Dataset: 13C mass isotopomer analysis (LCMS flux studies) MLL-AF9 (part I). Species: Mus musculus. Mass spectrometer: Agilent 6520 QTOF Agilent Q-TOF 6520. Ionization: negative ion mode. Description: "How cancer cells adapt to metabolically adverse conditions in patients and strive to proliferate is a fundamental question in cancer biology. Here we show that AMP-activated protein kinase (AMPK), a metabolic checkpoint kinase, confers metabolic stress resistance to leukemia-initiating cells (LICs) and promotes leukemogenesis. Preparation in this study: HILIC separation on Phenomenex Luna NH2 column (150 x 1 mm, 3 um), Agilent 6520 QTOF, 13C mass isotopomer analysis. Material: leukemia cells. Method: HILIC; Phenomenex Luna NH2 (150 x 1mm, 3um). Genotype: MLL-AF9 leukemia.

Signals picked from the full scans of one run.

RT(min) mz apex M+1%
12.16 314.904 1.5e3 -
12.18 613.393 2.0e3 40
12.18 389.119 1.9e3 -
12.20 248.043 1.5e3 -
12.20 445.132 1.5e3 -
12.21 208.933 5.8e3 -
12.21 274.051 3.1e3 -
12.21 276.049 1.6e3 -
12.23 599.375 1.5e3 38
12.26 282.064 2.6e3 -
12.28 741.523 1.2e3 -
12.30 261.055 1.9e3 -
12.30 326.034 1.7e3 -
12.30 470.253 1.4e3 -
12.31 271.098 1.8e3 -
12.33 585.361 2.0e3 47
12.35 391.286 1.5e3 31
12.35 261.132 1.2e3 -
12.36 249.033 4.8e3 -
12.36 296.121 2.1e3 -
12.36 529.173 2.0e3 -
12.40 274.138 6.3e3 18
12.40 271.156 2.7e3 -
12.40 231.061 2.6e3 -
12.41 796.542 4.1e3 -
12.41 326.035 1.7e3 -
12.41 330.080 1.5e3 -
12.43 285.096 1.6e3 -
12.45 373.205 1.6e3 -
12.46 388.131 2.3e3 -
12.46 529.168 2.3e3 27
12.46 304.063 1.3e3 -
12.48 347.088 2.0e3 28
12.48 515.275 1.3e3 -
12.48 261.129 1.2e3 -
12.50 768.531 4.7e3 47
12.50 209.079 3.2e3 -
12.50 286.911 1.9e3 -
12.50 503.270 1.3e3 -
12.51 249.031 5.7e3 -
12.51 211.077 2.0e3 -
12.51 797.542 2.0e3 -
12.53 327.031 3.6e3 -
12.53 156.076 1.4e3 -
12.53 713.188 1.3e3 -
12.55 331.103 2.5e3 -
12.55 391.016 1.5e3 -
12.56 174.105 4.2e3 -
12.56 234.921 1.3e3 -
12.56 276.933 1.3e3 -
12.56 529.286 1.2e3 -
12.58 231.062 2.5e3 -
12.58 160.841 2.2e3 -
12.60 557.328 1.2e3 53
12.61 317.094 1.2e3 -
12.63 124.014 6.1e3 -
12.63 640.278 2.6e3 -
12.63 652.213 1.2e3 -
12.65 674.198 1.7e3 -
12.66 232.923 5.4e3 -
12.66 162.838 1.8e3 -
12.66 487.279 1.4e3 -
12.66 217.006 1.2e3 -
12.70 618.233 4.4e3 -
12.71 211.969 3.7e3 -
12.73 865.591 2.2e3 42
12.75 303.023 4.5e3 -
12.75 442.071 3.8e3 -
12.75 331.011 3.8e3 -
12.75 891.608 3.7e3 66
12.76 346.997 1.9e3 -
12.76 663.301 1.2e3 49
12.78 661.277 2.1e3 -
12.80 974.395 1.2e3 58
12.81 323.047 5.3e3 -
12.86 359.044 4.0e3 21
12.86 905.623 3.0e3 56
12.86 879.607 1.6e3 57
12.88 331.053 5.5e3 -
12.88 353.035 2.2e3 -
12.90 225.985 3.6e3 -
12.90 390.130 1.3e3 -
12.91 619.237 1.5e3 35
12.91 924.491 1.4e3 -
12.91 488.962 1.3e3 -
12.91 151.056 1.3e3 -
12.93 923.506 1.8e3 -
12.95 925.514 2.3e3 40
12.95 227.983 1.6e3 -
12.96 438.963 2.0e3 -
12.98 497.167 1.9e3 27
12.98 330.973 1.2e3 -
13.01 507.072 1.5e3 -
13.03 505.065 3.2e3 19
13.05 260.022 3.3e3 -
13.05 327.029 3.2e3 -
13.05 444.131 3.0e3 36
13.05 333.103 1.2e3 -
13.06 304.063 1.6e3 -
13.06 231.063 1.4e3 -
13.08 820.573 2.5e3 -
13.10 389.121 1.7e3 -
13.11 521.107 5.2e3 -
13.11 635.221 3.7e3 -
13.11 274.051 2.8e3 -
13.13 331.107 2.2e3 -
13.13 466.134 1.3e3 -
13.13 422.108 1.2e3 -
13.15 662.101 2.4e3 36
13.16 720.060 2.2e3 -
13.16 576.033 1.5e3 -
13.16 217.007 1.2e3 -
13.20 547.091 4.5e3 -
13.20 603.016 2.1e3 -
13.20 546.059 2.0e3 -
13.20 487.272 1.8e3 -
13.20 792.571 1.7e3 -
13.21 474.083 2.2e3 23
13.21 487.279 1.7e3 -
13.21 495.064 1.7e3 -
13.21 975.208 1.4e3 -
13.21 605.014 1.4e3 30
13.23 863.555 1.5e3 -
13.26 367.242 1.9e3 35
13.26 330.080 1.3e3 -
13.30 271.102 4.2e3 -
13.30 195.033 1.6e3 -
13.30 317.093 1.3e3 -
13.30 515.151 1.3e3 -
13.30 1051.531 1.2e3 114
13.31 174.954 3.1e3 -
13.31 331.104 2.6e3 -
13.33 399.051 2.4e3 -
13.33 306.074 1.5e3 -
13.33 918.334 1.4e3 62
13.33 288.066 1.4e3 -
13.33 401.048 1.3e3 -
13.35 329.089 1.6e3 -
13.35 502.248 1.2e3 -
13.36 195.810 2.0e3 -
13.36 694.893 1.6e3 134
13.36 209.078 1.6e3 -
13.36 765.530 1.3e3 57
13.38 470.254 2.1e3 -
13.40 345.089 4.0e3 -
13.40 119.032 2.7e3 -
13.40 933.447 2.1e3 79
13.40 466.137 1.3e3 -
13.41 520.111 3.9e3 -
13.41 283.263 2.6e3 24
13.43 388.130 2.4e3 -
13.43 932.442 2.1e3 92
13.43 911.461 1.5e3 87
13.43 472.246 1.3e3 -
13.45 235.180 1.6e3 -
13.45 173.957 1.4e3 -
13.45 523.105 1.4e3 -
13.46 423.092 1.6e3 45
13.46 260.915 1.2e3 -
13.48 905.470 3.1e3 -
13.48 288.067 1.3e3 -
13.48 390.128 1.2e3 -
13.50 637.215 2.2e3 -
13.50 330.080 1.6e3 -
13.51 1086.028 4.5e3 -
13.51 635.229 3.6e3 -
13.51 378.132 3.2e3 -
13.51 162.838 2.2e3 -
13.51 579.076 1.2e3 -
13.51 320.092 1.2e3 -
13.53 253.047 2.3e3 -
13.53 621.328 1.5e3 -
13.53 304.064 1.4e3 -
13.55 314.905 1.7e3 -
13.55 329.092 1.5e3 -
13.55 261.055 1.4e3 -
13.56 1086.530 4.5e3 87
13.56 302.148 1.6e3 -
13.56 274.139 1.3e3 -
13.58 331.101 2.1e3 -
13.58 431.177 1.4e3 -
13.58 302.146 1.4e3 -
13.58 595.317 1.4e3 -
13.58 486.245 1.3e3 -
13.60 636.235 3.5e3 -
13.60 672.221 1.6e3 -
13.60 317.096 1.6e3 -
13.61 390.129 1.3e3 -
13.63 522.110 2.1e3 -
13.63 304.062 1.7e3 -
13.63 317.094 1.4e3 -
13.65 312.907 3.7e3 -
13.66 210.930 4.6e3 -
13.66 529.285 1.5e3 -
13.66 515.279 1.4e3 -
13.66 211.078 1.4e3 -
13.66 276.048 1.3e3 -
13.68 347.091 2.4e3 -
13.68 367.245 1.4e3 -
13.68 261.128 1.2e3 -
